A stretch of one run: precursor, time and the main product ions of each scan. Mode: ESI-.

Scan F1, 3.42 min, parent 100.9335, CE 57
50.986 26
100.933 100

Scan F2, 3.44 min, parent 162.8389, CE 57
89.024 4
92.996 11
93.001 2
117.026 2
118.992 17
142.992 6
157.129 2
162.839 100

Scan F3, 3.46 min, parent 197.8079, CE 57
154.071 3
160.842 36
162.839 100
197.808 86

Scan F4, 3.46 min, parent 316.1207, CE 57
71.014 3
89.024 44
115.020 3
172.079 6
226.089 100
316.121 17

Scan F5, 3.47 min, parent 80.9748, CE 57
68.239 100

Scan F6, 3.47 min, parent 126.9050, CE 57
58.965 1
67.609 1
126.905 100

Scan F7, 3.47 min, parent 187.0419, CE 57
71.014 3
115.021 65
187.042 100

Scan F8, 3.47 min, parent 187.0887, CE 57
71.014 5
115.021 100

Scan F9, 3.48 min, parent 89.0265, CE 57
71.014 4
87.009 3
89.024 100

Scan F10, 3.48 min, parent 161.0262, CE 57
99.925 3
115.021 100
116.929 15
142.925 2

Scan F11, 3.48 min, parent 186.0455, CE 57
71.014 4
114.024 70
115.021 32
186.045 100

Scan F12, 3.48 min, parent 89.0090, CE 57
71.014 100
87.009 90

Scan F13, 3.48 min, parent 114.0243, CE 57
68.996 12
69.999 10
97.931 7
114.024 100

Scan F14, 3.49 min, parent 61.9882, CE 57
61.988 100

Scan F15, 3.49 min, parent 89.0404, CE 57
71.014 100
72.993 14
87.009 64

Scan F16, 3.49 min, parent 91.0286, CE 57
50.280 6
53.419 5
65.422 6
72.216 5
79.515 5
91.029 100

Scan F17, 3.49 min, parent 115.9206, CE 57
58.993 4
98.025 6
99.926 85
115.921 100

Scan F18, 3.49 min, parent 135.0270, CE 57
99.926 5
114.932 5
115.021 100

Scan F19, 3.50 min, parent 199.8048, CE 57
61.988 4
69.947 2
99.926 10
162.839 100
164.836 97
173.963 2
199.805 95

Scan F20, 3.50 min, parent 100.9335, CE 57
92.555 24
100.933 100

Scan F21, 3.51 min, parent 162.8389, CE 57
89.024 4
92.996 11
104.926 2
118.993 17
119.857 2
142.992 3
162.839 100

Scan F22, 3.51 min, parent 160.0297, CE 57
99.926 9
114.024 100
115.021 42
116.928 25

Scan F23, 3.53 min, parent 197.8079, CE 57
154.071 6
160.842 39
162.839 100
197.808 93

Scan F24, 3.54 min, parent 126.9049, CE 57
55.651 2
71.363 2
96.947 2
126.905 100

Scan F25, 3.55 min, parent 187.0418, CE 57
71.014 4
115.021 84
187.042 100

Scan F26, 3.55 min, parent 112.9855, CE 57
68.996 100
112.985 3

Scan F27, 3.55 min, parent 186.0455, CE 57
71.014 5
114.024 81
115.021 34
186.045 100

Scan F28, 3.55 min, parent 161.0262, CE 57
99.926 4
115.021 100
115.042 2
116.928 16
142.926 3

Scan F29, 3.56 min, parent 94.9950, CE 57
65.975 15
94.995 100

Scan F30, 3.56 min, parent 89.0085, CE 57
71.014 100
87.009 71

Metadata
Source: Homo sapiens
MS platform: Thermo Q Exactive HF hybrid Orbitrap
Preparation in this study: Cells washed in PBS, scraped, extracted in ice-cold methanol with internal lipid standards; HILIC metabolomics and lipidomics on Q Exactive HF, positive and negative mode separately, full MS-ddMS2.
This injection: material: A549 cells; treatment: mock infection (DMEM only); strain: A549; time: 4 days; genotype: Human
Study: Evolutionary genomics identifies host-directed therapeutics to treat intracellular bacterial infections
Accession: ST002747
